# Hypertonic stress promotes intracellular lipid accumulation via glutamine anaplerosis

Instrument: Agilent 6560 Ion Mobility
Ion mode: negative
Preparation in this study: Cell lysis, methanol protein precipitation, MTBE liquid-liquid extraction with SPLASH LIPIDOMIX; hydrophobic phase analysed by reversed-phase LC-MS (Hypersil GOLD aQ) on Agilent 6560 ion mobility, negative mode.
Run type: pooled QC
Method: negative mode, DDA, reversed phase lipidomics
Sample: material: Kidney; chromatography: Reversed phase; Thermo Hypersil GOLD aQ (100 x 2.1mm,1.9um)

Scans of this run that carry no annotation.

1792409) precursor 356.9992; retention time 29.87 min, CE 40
105.0601:6|110.9871:100|
117.0813:13|117.8802:14|
123.8307:8|174.9998:68|
185.0014:86|199.0112:30|
221.0662:19|224.0708:10|
240.9896:56|246.9807:39|
250.9741:8|253.3038:6|
256.9913:13|261.1154:6|
268.9836:31|288.0468:15

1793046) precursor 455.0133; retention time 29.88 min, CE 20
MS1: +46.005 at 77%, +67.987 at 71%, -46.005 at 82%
112.9845:100|130.0435:35|
136.8391:28|145.0088:96|
146.9840:39|216.9881:49|
238.9886:33|244.9830:86|
254.9186:16|279.0042:32|
289.2924:12|290.9809:39|
307.0010:21|330.9956:14|
384.3842:23|431.1998:16|
443.4212:19|446.0093:12

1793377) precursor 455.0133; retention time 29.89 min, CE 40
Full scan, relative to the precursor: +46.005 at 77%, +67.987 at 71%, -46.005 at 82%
130.9945:51|133.8248:32|
160.1732:88|186.9573:20|
199.0023:36|216.9881:50|
223.0117:19|228.9905:88|
230.9893:74|258.9963:36|
262.9948:33|267.0014:88|
268.9781:36|270.9950:84|
290.9851:100|307.0195:40|
308.9767:20|354.9768:27

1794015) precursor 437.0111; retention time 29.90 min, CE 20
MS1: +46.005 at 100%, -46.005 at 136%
131.9508:12|154.9899:64|
217.2501:99|272.9981:29|
284.9943:66|290.9751:59|
295.9772:9|316.9809:23|
328.9781:57|336.3174:9|
338.9800:51|358.9934:37|
376.9978:54|396.9864:100|
397.0114:35|413.2551:9|
419.4714:12|425.6874:13

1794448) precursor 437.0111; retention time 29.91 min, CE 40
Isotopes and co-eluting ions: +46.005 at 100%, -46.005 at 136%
104.1178:17|146.9837:100|
170.9848:66|194.0248:12|
213.9874:57|216.9880:27|
229.9958:99|232.9858:27|
241.0033:47|262.8535:38|
265.9976:11|268.9774:93|
290.9739:51|296.9739:24|
298.9821:31|319.8025:49|
329.0026:31|417.0805:11

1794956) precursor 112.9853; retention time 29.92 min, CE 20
100.9794:75|105.7383:75|
107.0221:100

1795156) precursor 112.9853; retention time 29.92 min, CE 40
100.1686:100|101.8598:15|
109.8111:15|110.4772:26

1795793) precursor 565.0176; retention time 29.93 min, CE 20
112.9848:100|114.9980:31|
116.9916:36|126.8406:47|
138.9906:30|152.9973:27|
200.9974:43|305.0045:30|
356.9923:28|379.0142:28|
381.0105:59|400.9992:45|
413.2145:34|416.0107:33|
420.9913:28|441.7694:30|
504.9836:50|545.0004:31

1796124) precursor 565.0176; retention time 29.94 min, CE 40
113.0606:50|127.0408:79|
132.9839:72|152.9997:47|
168.9829:43|175.0017:41|
199.0596:51|221.0002:34|
228.9915:79|305.0174:35|
314.9848:92|322.9936:83|
361.0065:53|375.0056:45|
397.0087:42|420.9956:36|
468.9900:43|552.0405:100

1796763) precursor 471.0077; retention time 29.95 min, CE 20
128.9928:22|146.9843:100|
178.7903:48|227.1937:35|
245.0051:50|273.0006:32|
280.9866:57|281.7202:13|
292.0113:41|296.9772:37|
317.0246:78|329.0218:42|
333.0566:21|342.9863:27|
390.9686:33|391.0175:36|
406.9908:45|434.7318:34

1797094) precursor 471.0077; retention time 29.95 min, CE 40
125.0575:100|212.9913:59|
220.9798:46|226.9978:64|
240.9904:85|250.9920:76|
253.0936:34|256.9800:42|
263.9432:16|265.0060:37|
267.7014:11|273.7536:10|
278.9909:74|301.0385:32|
307.0013:40|340.9879:19|
343.9604:11|466.3521:15

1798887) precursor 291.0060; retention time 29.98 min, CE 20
131.9517:26|167.0015:8|
189.8297:6|198.1582:6|
202.9906:46|203.0180:10|
204.9906:100|218.8708:7|
223.8417:5|224.0602:12|
225.8227:5|229.0788:5|
243.0079:6|246.0470:5|
250.9889:79|266.8545:7|
284.1530:10|288.8904:7

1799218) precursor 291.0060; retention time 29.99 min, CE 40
111.0958:7|144.1140:4|
147.0378:4|158.8957:36|
171.1025:3|182.2242:3|
197.9527:6|202.8130:6|
223.0004:100|224.0445:5|
249.2531:11|260.1780:9|
268.7548:4|270.9364:6|
273.8637:28|281.7620:6|
281.8953:7|282.1172:8

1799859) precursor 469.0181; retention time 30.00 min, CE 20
116.9943:79|156.8653:88|
162.9813:50|216.9874:100|
217.0086:82|253.9561:59|
270.7190:13|272.9783:51|
281.0075:89|284.9958:85|
305.0179:49|365.9742:32|
388.9983:23|408.8198:19|
408.9916:40|409.2812:13|
450.2937:81|459.7269:22
